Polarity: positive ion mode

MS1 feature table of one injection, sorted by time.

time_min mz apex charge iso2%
0.09 117.938 2.4e1 - -
0.14 112.957 1.4e1 - -
0.16 107.949 1.2e1 - -
0.17 142.967 1.5e1 - -
0.17 114.973 1.2e1 - -
0.19 139.963 1.3e1 - -
0.20 275.893 1.0e1 - -
0.24 117.936 2.5e1 - -
0.25 135.947 2.1e1 - -
0.26 114.966 1.3e1 - -
0.27 128.953 4.6e1 - -
0.31 107.957 1.3e1 - -
0.32 163.948 1.0e1 - -
0.34 145.932 3.2e1 - -
0.36 114.971 1.3e1 - -
0.38 128.953 4.6e1 - -
0.41 145.958 1.2e1 - -
0.41 117.938 3.0e1 - -
0.42 163.942 1.2e1 - -
0.44 139.024 1.2e1 - -
0.45 142.964 1.6e1 - -
0.47 143.962 3.3e1 - -
0.47 159.965 1.0e1 - -
0.49 114.968 1.6e1 - -
0.50 118.946 2.1e1 - -
0.52 258.883 1.2e1 - -
0.53 107.952 1.3e1 - -
0.53 115.967 1.0e1 - -
0.57 241.884 2.3e1 - -
0.57 143.960 3.1e1 - -
0.58 236.938 1.1e1 - -
0.60 112.960 1.0e1 - -
0.61 142.960 1.1e1 - -
0.62 135.943 1.5e1 - -
0.63 258.888 1.9e1 - -
0.63 114.969 1.5e1 - -
0.64 118.943 1.5e1 - -
0.70 256.943 3.5e1 - -
0.70 133.003 3.2e1 - -
0.70 387.886 2.7e1 - -
0.70 569.839 2.4e1 - -
0.70 756.847 2.3e1 - -
0.70 170.068 1.5e1 - -
0.71 296.947 4.8e1 - -
0.71 525.902 4.5e1 - -
0.71 265.931 4.4e1 - -
0.71 301.899 3.9e1 - -
0.71 226.989 3.7e1 - -
0.71 105.003 3.7e1 - -
0.71 442.875 3.5e1 - -
0.71 614.878 3.1e1 - -
0.71 702.784 3.0e1 - -
0.71 272.951 2.8e1 - -
0.71 481.848 2.3e1 - -
0.71 203.972 1.9e1 - -
0.71 500.882 1.6e1 - -
0.72 123.042 4.9e1 - -
0.72 497.906 2.6e1 - -
0.72 224.907 2.5e1 - -
0.72 153.035 2.4e1 - -
0.72 101.025 1.0e1 - -
0.73 149.955 3.4e1 - -
0.73 113.968 2.8e1 - -
0.73 232.929 2.2e1 - -
0.74 267.925 1.8e1 - -
0.77 512.787 5.0e1 - -
0.78 1191.456 4.6e1 - -
0.78 764.660 4.6e1 - -
0.79 1133.467 5.2e1 - -
0.79 1458.296 5.2e1 - -
0.79 1119.475 5.0e1 - -
0.79 1604.282 4.9e1 - -
0.79 1438.354 4.7e1 - -
0.79 996.528 4.4e1 - -
0.83 116.034 3.7e1 - -
0.85 225.015 1.1e1 - -
0.87 173.020 1.5e1 - -
0.92 111.045 5.0e1 - -
0.93 305.141 1.9e1 - -
0.94 1189.428 5.1e1 - -
0.94 265.019 4.8e1 - -
0.94 867.769 3.2e1 - -
0.94 1409.425 2.4e1 - -
0.95 344.128 4.6e1 - -
0.95 109.028 4.0e1 - -
0.95 360.151 3.2e1 - -
0.95 115.038 2.9e1 - -
0.96 152.059 4.7e1 - -
0.96 631.139 3.6e1 - -
0.96 189.042 2.9e1 - -
0.96 679.203 2.0e1 - -
0.96 134.046 4.4e1 - -
0.96 559.099 1.9e1 - -
0.97 175.114 3.2e1 - -
0.97 805.180 3.0e1 - -
0.97 494.009 2.4e1 - -
0.98 530.067 1.8e1 - -
0.99 531.067 4.8e1 1 -
1.00 495.014 4.9e1 - -
1.00 322.971 1.8e1 - -
1.00 130.085 1.6e1 - -
1.00 174.894 1.3e1 - -
1.01 368.008 1.9e1 - -
1.01 145.047 1.5e1 - -
1.03 460.198 4.3e1 - -
1.03 133.059 1.0e1 - -
1.04 102.056 1.2e1 - -
1.06 158.961 1.1e1 - -
1.07 396.033 2.8e1 - -
1.07 130.969 1.5e1 - -
1.07 286.925 1.2e1 - -
1.09 334.966 1.5e1 - -
1.10 277.967 4.6e1 - -
1.10 205.950 3.0e1 - -
1.10 101.022 1.2e1 - -
1.11 277.031 3.3e1 - -
1.11 229.970 1.9e1 - -
1.11 114.971 1.1e1 - -
1.12 363.002 3.5e1 - -
1.12 322.975 2.1e1 - -
1.12 393.982 1.6e1 - -
1.12 259.962 1.4e1 - -
1.12 368.002 1.1e1 - -
1.13 157.015 3.2e1 - -
1.13 231.970 1.4e1 - -
1.15 139.036 2.7e1 - -
1.15 495.003 1.4e1 - -
1.16 115.040 1.7e1 - -
1.17 114.973 1.4e1 - -
1.18 113.966 3.2e1 - -
1.18 129.017 1.2e1 - -
1.19 365.101 3.1e1 - -
1.19 130.049 1.8e1 - -
1.19 117.936 9.7e0 - -
1.21 247.046 4.9e1 - -
1.24 495.019 1.1e1 - -
1.24 116.074 1.0e1 - -
1.25 277.099 3.5e1 - -
1.27 143.039 1.0e1 - -
1.28 152.057 3.6e1 - -
1.28 406.991 1.4e1 - -
1.28 118.946 1.2e1 - -
1.28 169.990 1.1e1 - -
1.29 365.112 2.7e1 - -
1.29 460.205 2.4e1 - -
1.29 275.991 2.2e1 - -
1.29 145.965 1.9e1 - -
1.29 130.049 1.6e1 - -
1.30 308.095 3.2e1 - -
1.30 189.041 2.6e1 - -
1.30 101.023 2.0e1 - -
1.30 217.950 1.3e1 - -
1.31 136.061 4.4e1 - -
1.31 130.087 3.8e1 - -
1.31 157.013 2.5e1 - -
1.31 115.039 1.6e1 - -
1.33 161.094 4.9e1 - -
1.33 124.039 2.8e1 - -
1.34 364.070 4.6e1 - -
1.34 130.968 2.8e1 - -
1.35 247.043 2.7e1 - -
1.36 283.950 1.0e1 - -
1.38 242.995 4.1e1 - -
1.39 113.026 1.7e1 - -
1.39 115.038 1.6e1 - -
1.39 143.039 1.2e1 - -
1.40 130.052 1.3e1 - -
1.40 322.085 1.2e1 - -
1.40 125.022 1.8e1 - -
1.40 189.039 1.6e1 - -
1.40 349.949 9.6e0 - -
1.41 191.021 1.7e1 - -
1.41 117.935 1.4e1 - -
1.42 304.956 1.1e1 - -
1.43 104.051 3.1e1 - -
1.43 465.986 1.8e1 - -
1.44 277.034 2.1e1 - -
1.45 231.012 2.4e1 - -
1.45 143.961 1.3e1 - -
1.47 329.935 1.8e1 - -
1.48 463.983 3.7e1 - -
1.48 299.969 2.1e1 - -
1.49 222.062 4.8e1 - -
1.49 228.042 4.2e1 - -
1.49 443.966 2.5e1 - -
1.50 451.981 3.4e1 - -
1.50 364.062 1.5e1 - -
1.50 243.985 1.2e1 - -
1.51 452.986 3.0e1 - -
1.51 187.112 2.5e1 - -
1.51 189.124 2.5e1 - -
1.51 406.140 3.3e1 - -
1.51 683.917 3.0e1 - -
1.51 130.049 2.8e1 - -
1.51 338.184 2.5e1 - -
1.51 431.949 1.6e1 - -
1.51 433.979 1.5e1 - -
1.51 446.902 1.2e1 - -
1.52 682.909 3.6e1 - -
1.52 289.979 1.9e1 - -
